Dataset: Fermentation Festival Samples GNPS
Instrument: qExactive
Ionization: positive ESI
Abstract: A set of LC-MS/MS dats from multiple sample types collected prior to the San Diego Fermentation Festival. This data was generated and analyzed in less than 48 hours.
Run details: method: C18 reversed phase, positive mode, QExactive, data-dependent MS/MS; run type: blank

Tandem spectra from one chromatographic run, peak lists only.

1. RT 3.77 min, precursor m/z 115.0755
115.0755/999  109.5655/63

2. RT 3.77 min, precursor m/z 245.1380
245.1364/406  227.1270/82  199.1120/91  189.1120/703  181.1011/168  171.1014/163  153.0909/102  143.1067/69  135.0804/73  125.0962/999
107.0860/187

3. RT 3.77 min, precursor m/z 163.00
139.9820/999  116.9663/207  105.0338/840

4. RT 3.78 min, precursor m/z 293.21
293.2106/827  275.1998/999  257.1888/286  177.1271/299  165.1272/290  163.1116/349  159.1163/227  151.1115/805  149.0960/519  147.1165/390
145.1011/323  137.0961/335  135.1169/223  133.1011/325  131.0853/249  125.0959/258  123.0804/323  121.1015/243  119.0857/370  109.1015/295
107.0857/512  105.0702/244

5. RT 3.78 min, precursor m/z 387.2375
369.1917/108  245.1383/46  227.1272/88  199.1331/41  189.1119/480  171.1015/131  153.0907/101  143.1068/91  135.0804/76  125.0962/999
107.0858/295

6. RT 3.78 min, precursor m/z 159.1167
159.1167/999  157.1006/13  146.9615/14  144.0933/13  135.9453/17  131.0855/284  128.9508/33  117.0700/261  115.0544/15  105.0702/61

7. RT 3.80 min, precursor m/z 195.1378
195.1377/957  177.1270/408  159.1167/703  151.1117/161  149.1324/828  149.0955/65  135.1167/965  135.0808/103  133.1011/999  131.0854/337
123.1167/98  121.1012/281  121.0647/141  119.0855/58  117.0700/369  111.0806/128  109.1014/100  107.0857/567  105.0702/185

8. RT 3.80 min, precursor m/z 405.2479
387.2375/314  369.2268/164  245.1379/396  227.1274/432  217.1432/386  199.1327/63  189.1119/950  171.1013/246  153.0909/123  143.1065/135
135.0804/62  125.0961/999  107.0858/185

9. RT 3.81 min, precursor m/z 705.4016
533.2758/107  515.2598/137  451.1955/156  433.1846/169  429.1759/172  411.1638/309  393.1512/162  389.1429/120  375.2117/999  375.1642/909
357.2013/128  357.1540/386  355.2054/46  339.1432/289  293.0854/239  279.0697/216  275.0750/191  261.1071/143  257.0651/87  253.0542/215

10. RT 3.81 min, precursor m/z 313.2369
295.2266/259  277.2159/999  249.2211/234  173.1170/331  165.1269/284  161.1322/218  151.1120/284  149.1321/412  147.1165/422  139.1115/414
137.0958/317  135.1168/540  133.1008/427  125.0961/571  123.1166/226  123.0802/338  121.1013/518  119.0857/372  111.0807/345  109.1014/853
107.0858/512  105.0702/242

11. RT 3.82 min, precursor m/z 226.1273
194.1061/485  185.1009/999  180.1743/92  176.0955/597  171.1033/97  167.0909/138  163.1056/121  163.0272/69  150.0620/86  143.0540/98
136.0642/67  124.0462/40  109.1015/80  105.0338/135

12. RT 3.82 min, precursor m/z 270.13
252.1145/999  212.0834/573  194.0728/49  184.0522/115  176.1432/454

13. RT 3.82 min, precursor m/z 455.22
455.2234/999  409.2554/18  267.1199/277  245.1378/84  211.0939/307  189.1120/59  171.1009/13  125.0961/32

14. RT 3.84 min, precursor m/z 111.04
106.7798/999  101.3738/926

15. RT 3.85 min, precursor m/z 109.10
109.1014/999  107.0857/58

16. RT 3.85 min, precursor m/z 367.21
367.2091/999  349.2000/128  335.0916/38  331.1899/36  275.1996/126  223.1326/37  205.1225/47  179.1062/30  177.1270/31  163.1118/45
161.0961/34  159.1167/39  151.1112/56  149.0954/58  141.0912/36  137.0959/30  133.1009/63  123.0805/39  121.1014/35  119.0856/42
109.1015/32  107.0858/40

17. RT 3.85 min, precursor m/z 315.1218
253.0855/855  209.0595/999  153.0699/40  149.0598/110

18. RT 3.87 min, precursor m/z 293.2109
293.2106/833  275.2002/999  257.1902/284  177.1274/322  165.1272/225  163.1115/385  159.1169/295  151.1118/419  149.0961/456  147.1166/365
145.1011/285  137.0962/370  133.1010/311  131.0856/262  127.1121/263  125.0961/334  123.0806/335  121.1012/309  119.0857/369  109.1015/385
107.0858/414  105.0702/254

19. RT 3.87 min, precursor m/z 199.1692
181.1583/292  181.1217/61  163.1479/999  158.1538/75  139.1116/126  135.1167/214  125.0960/244  123.1169/107  121.1013/442  115.0756/62
111.1169/171  111.0806/253  109.1012/171  107.0858/576  100.0759/115

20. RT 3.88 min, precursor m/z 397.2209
397.2177/620  379.2092/91  245.1378/197  227.1273/778  209.1175/159  189.1119/860  171.1015/263  165.1266/54  155.1065/138  153.0909/212
147.1170/73  143.1067/59  135.0805/130  127.1119/169  125.0961/999  123.0805/72  121.1012/68  111.0807/68  109.1015/167  107.0857/240

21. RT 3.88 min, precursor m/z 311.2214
293.2101/795  275.2000/739  177.1273/264  165.1274/324  163.1114/452  159.1167/262  155.1064/243  151.1115/313  149.0960/360  141.0909/368
139.1112/255  137.0960/242  135.1171/250  133.1011/404  125.0961/606  123.0805/999  121.1013/408  119.0856/274  111.0806/290  109.1014/355
107.0858/472  105.0702/279

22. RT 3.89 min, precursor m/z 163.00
139.9821/999  116.9663/219  105.0338/257

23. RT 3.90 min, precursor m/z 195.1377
195.1372/904  177.1632/264  177.1274/399  177.0911/197  177.0547/170  159.1172/507  149.1325/891  149.0594/271  137.0960/95  135.1167/999
135.0804/270  133.1012/524  131.0853/427  121.1016/483  121.0650/244  117.0701/297  109.1015/170  109.0649/188  107.0858/818  107.0493/109
105.0704/201  105.0338/467

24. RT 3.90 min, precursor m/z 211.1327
211.1320/518  193.1221/999  179.0713/186  175.1481/228  175.1114/488  170.0667/287  157.1010/413  149.0958/168  149.0596/750  147.1167/345
135.1168/144  133.1012/446  131.0856/243  129.0699/214  121.1013/207  119.0857/400  111.0806/210  111.0443/200  107.0858/193  107.0494/140
105.0701/321  105.0338/419

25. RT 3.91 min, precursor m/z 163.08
139.9820/999  116.9663/270  105.0338/210

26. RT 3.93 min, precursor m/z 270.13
252.1146/999  212.0834/576  194.0730/65  184.0521/116  176.1432/463

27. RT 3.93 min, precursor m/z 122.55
118.0352/75  117.9660/465  116.9663/999  105.0338/154  100.0247/281

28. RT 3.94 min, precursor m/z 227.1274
227.1274/999  209.1526/53  209.1167/30  191.1428/24  191.1062/22  189.1119/302  171.1014/94  163.1117/34  153.0908/54  151.1116/228
143.1069/20  135.1166/28  135.0804/60  125.0962/447  123.0807/41  121.1012/34  111.0806/29  109.1014/107  109.0650/24  107.0858/130

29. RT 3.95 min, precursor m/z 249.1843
249.1845/999  231.1743/243  231.1377/99  213.1635/183  203.1788/102  189.1634/175  163.1116/228  161.0960/489  153.0906/252  151.1114/170
149.0955/94  147.1164/206  145.1012/94  137.0960/275  135.1169/403  135.0802/98  133.1010/363  125.0964/93  121.1014/831  119.0857/302
109.1017/196  107.0858/388

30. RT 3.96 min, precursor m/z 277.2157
277.2157/999  259.2050/181  241.1945/129  217.1951/107  207.1375/118  193.1216/106  175.1474/126  175.1113/112  163.1480/125  163.1116/116
161.1324/156  161.0958/127  149.1324/394  147.1166/246  145.1010/126  135.1168/499  133.1011/278  121.1013/425  119.0857/264  109.1014/229
107.0857/429  105.0703/156

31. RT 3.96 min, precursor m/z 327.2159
291.1951/999  281.2107/200  273.1844/413  263.1994/336  211.0753/266  209.1170/220  193.1221/262  179.1065/196  167.1065/211  163.1112/220
155.1065/282  153.0911/211  149.0961/198  139.1115/202  137.0958/273  133.1010/215  125.0961/569  123.0805/320  121.1013/306  111.0808/196
109.1015/300  107.0857/407

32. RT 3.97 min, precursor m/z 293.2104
293.2101/999  275.1997/280  223.1326/201  187.1114/94  177.1274/119  165.1273/127  163.1116/267  159.1168/94  153.0910/75  151.1116/442
149.0960/179  145.1012/133  137.0959/89  133.1011/96  131.0856/82  125.0963/91  123.0805/115  121.1012/94  119.0856/125  109.1014/131
107.0858/144  105.0701/101

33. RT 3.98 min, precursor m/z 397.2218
397.2195/341  379.2081/48  245.1377/259  227.1274/898  209.1170/51  189.1119/878  171.1014/269  153.0907/173  143.1063/60  135.0806/123
125.0962/999  109.1016/88  107.0858/188

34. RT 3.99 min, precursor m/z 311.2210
311.2188/196  293.2106/999  275.2001/433  257.1900/111  223.1325/155  195.1380/189  189.1118/116  177.1273/177  165.1273/132  163.1116/385
155.1067/205  151.1116/315  149.0959/152  139.1116/382  137.0961/143  135.1168/111  133.1011/151  125.0962/366  121.1013/111  119.0856/153
109.1014/300  107.0859/200

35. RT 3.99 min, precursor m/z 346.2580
293.2104/999  275.2002/189  223.1328/110  211.1327/902  195.1377/108  193.1222/623  189.1118/239  175.1116/171  163.1114/271  157.1220/183
155.1062/133  153.0907/98  151.1117/104  149.0959/110  141.0909/214  139.1119/157  125.0961/240  123.0805/137  121.1013/122  111.0807/114
109.1014/155  107.0860/94

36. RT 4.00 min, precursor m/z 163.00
139.9821/999  116.9663/245  105.0338/271

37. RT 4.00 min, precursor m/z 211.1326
211.1325/372  193.1221/999  175.1480/140  175.1116/445  165.1268/81  157.1012/435  149.0963/157  149.0596/144  147.1166/318  133.1010/291
133.0649/95  131.0855/275  129.0697/219  121.1012/134  119.0857/308  113.0597/88  111.0805/232  109.0648/91  107.0859/145  107.0493/114
105.0701/281  105.0338/112

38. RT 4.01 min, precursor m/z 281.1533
281.1491/391  263.1418/51  245.1530/49  239.1066/164  225.0907/302  213.0907/173  211.0751/999  199.0752/198  197.0594/172  187.1115/145
171.1167/75  163.0755/44  147.0804/159  145.0649/51  133.0647/482  131.0854/65  127.1120/46  123.0442/140  121.0648/47  117.0700/170
107.0494/435  105.0704/45

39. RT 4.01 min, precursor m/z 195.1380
195.1374/962  177.1637/180  177.1272/555  177.0910/144  177.0550/176  159.1166/671  151.1116/130  149.1324/898  149.0958/204  139.0388/134
135.1168/999  135.0805/208  133.1011/665  131.0855/372  121.1014/458  121.0649/166  117.0699/441  111.0810/224  109.1014/256  109.0652/133
107.0857/901  105.0703/198

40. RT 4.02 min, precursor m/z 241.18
217.9591/56  194.9434/80  143.1065/198  125.0961/999  121.1010/83  107.0858/725

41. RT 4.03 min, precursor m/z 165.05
141.9782/630  139.9828/40  121.0285/999  118.9631/91  116.9663/51

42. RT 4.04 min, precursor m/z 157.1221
157.1220/973  139.1115/999  139.0752/108  129.0698/75  121.1013/536  115.9641/125  111.1167/131  111.0806/127  101.0602/73

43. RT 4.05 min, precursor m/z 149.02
149.0233/495  121.0285/84  107.0858/42  105.0338/999

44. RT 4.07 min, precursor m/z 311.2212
311.2180/128  293.2105/999  275.2001/521  257.1895/159  195.1382/143  179.1065/202  177.1272/292  163.1115/251  161.0957/180  159.1162/150
155.1067/209  151.1116/375  149.0959/166  141.0909/187  139.1116/425  137.0959/190  133.1009/244  125.0961/271  121.1013/167  119.0856/179
109.1013/385  107.0858/232

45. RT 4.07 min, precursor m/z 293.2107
293.2106/999  275.2001/993  257.1896/166  229.1948/107  223.1327/149  177.1270/204  165.1273/117  163.1114/279  159.1167/162  151.1115/643
149.0960/379  147.1166/245  145.1010/164  137.0960/119  133.1012/220  125.0961/126  123.0806/112  121.1011/120  119.0855/174  109.1014/176
107.0858/193  105.0702/138

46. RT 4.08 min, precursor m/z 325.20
325.1987/999  307.1896/513  289.1800/660  271.1703/255  261.1843/467  243.1738/253  209.1162/229  193.1222/160  191.1067/298  179.1061/298
167.1063/166  163.1115/302  149.0960/254  137.0965/247  135.0802/224  133.1010/197  125.0961/176  123.0803/229  121.1012/185  109.1014/318
109.0650/160  107.0858/281

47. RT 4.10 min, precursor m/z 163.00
139.9820/999  116.9663/280  105.0338/185

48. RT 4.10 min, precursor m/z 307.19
307.1875/999  289.2115/49  289.1795/351  271.1684/150  261.1853/135  191.1060/101  179.1068/108  173.0956/72  165.0903/82  163.1117/141
161.0959/71  153.0911/87  149.0962/83  145.1005/77  137.0960/122  135.0802/101  133.1009/79  123.0803/90  121.1012/95  121.0649/91
109.1013/77  107.0857/96

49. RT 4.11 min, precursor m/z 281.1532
281.1524/426  263.1995/68  258.0786/94  239.1064/168  225.0905/282  213.0908/204  211.0751/999  199.0755/151  197.0597/144  187.1115/174
171.1165/65  163.0752/70  147.0803/221  145.0646/67  133.0648/598  127.0150/70  123.0442/167  121.0651/58  119.0856/59  117.0700/200
107.0494/559  105.0704/62

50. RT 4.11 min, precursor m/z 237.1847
237.1844/145  219.1738/100  219.1382/97  191.1424/102  159.1165/84  155.1065/204  151.1116/999  149.0234/92  145.1012/296  143.1066/128
133.1010/405  127.1118/773  125.0962/118  123.1169/167  123.0803/93  121.1013/189  119.0856/99  109.1015/198  109.0652/221  107.0858/290
105.0701/125  105.0341/92

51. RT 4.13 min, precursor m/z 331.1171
165.0545/999  149.0596/759  121.0285/358  105.0338/128

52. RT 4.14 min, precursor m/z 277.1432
277.1431/568  259.2048/187  231.1375/110  223.1116/226  213.1272/999  205.1001/154  195.1167/922  185.1323/281  161.1322/148  157.0649/168
149.1324/369  147.1168/185  145.0648/238  143.0855/114  135.1169/592  133.1010/204  129.0700/159  121.1012/463  119.0857/191  109.1015/174
107.0857/414  105.0700/166

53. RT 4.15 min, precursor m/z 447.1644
241.1428/71  227.1274/71  203.1272/63  193.0856/76  189.1118/56  149.0596/999  149.0233/343  139.1116/47  125.0963/47  105.0338/145

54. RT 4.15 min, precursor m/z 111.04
111.3242/39  111.0921/203  111.0806/999  111.0443/474

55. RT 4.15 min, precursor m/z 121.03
121.0285/999  115.9701/41  111.0443/170  105.0704/39  105.0449/7

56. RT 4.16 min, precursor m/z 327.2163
291.1950/999  273.1844/439  263.2002/766  245.1898/358  227.1796/220  193.1222/287  179.1064/203  167.1064/202  165.0908/273  151.1112/223
149.0597/233  147.1167/207  137.0962/257  135.1167/280  133.1011/248  125.0963/358  123.0803/281  121.1012/413  119.0859/348  111.0808/334
109.1013/402  107.0856/328

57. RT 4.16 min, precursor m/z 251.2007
251.2008/999  233.1891/368  215.1792/447  193.1582/312  179.1425/304  165.1270/252  161.1320/271  159.1165/324  149.1326/272  147.1165/429
145.1010/212  135.1167/406  133.1009/360  125.0962/240  123.1170/343  123.0805/193  121.1013/546  119.0858/279  109.1015/925  107.0858/378
105.0699/261  105.0338/191

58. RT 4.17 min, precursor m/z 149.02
149.0233/350  121.0285/56  105.0338/999

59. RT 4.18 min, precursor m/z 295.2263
295.2261/150  277.2157/538  209.1170/999  191.1063/198  181.1220/203  165.1275/133  163.1116/209  161.1322/136  151.1116/256  149.1323/168
147.1167/162  135.1168/256  133.1012/193  127.1118/281  125.0962/241  125.0597/234  123.0805/139  121.1013/367  119.0857/171  109.1015/251
107.0858/263  105.0701/138

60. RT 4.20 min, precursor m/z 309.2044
309.2029/999  291.1942/423  273.1840/180  263.2007/109  249.1846/245  245.1899/158  223.1321/106  205.1221/182  193.1221/245  179.1063/82
165.0910/119  151.1116/95  137.0959/112  137.0596/127  135.1166/93  133.1012/97  127.1117/86  125.0959/85  123.0805/102  121.1012/107
119.0856/86  107.0857/106

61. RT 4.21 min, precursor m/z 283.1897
265.1798/291  247.1690/347  237.1840/197  219.1746/198  167.1064/122  151.1111/198  149.0960/425  139.1118/368  135.1168/420  135.0803/109
133.1010/227  127.1117/199  125.0963/646  123.1164/184  123.0806/258  121.1013/796  113.0962/184  111.0808/293  109.1016/442  109.0653/199
107.0857/742  107.0495/999

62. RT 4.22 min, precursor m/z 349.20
349.1981/999  331.1874/54  166.0578/448  165.0545/446  150.0630/408  149.0596/462  122.0320/31  121.0287/58  106.0368/30  105.0339/75

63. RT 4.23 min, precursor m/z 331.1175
189.1118/41  165.0545/999  149.0596/986  125.0961/45  121.0284/191  105.0337/199
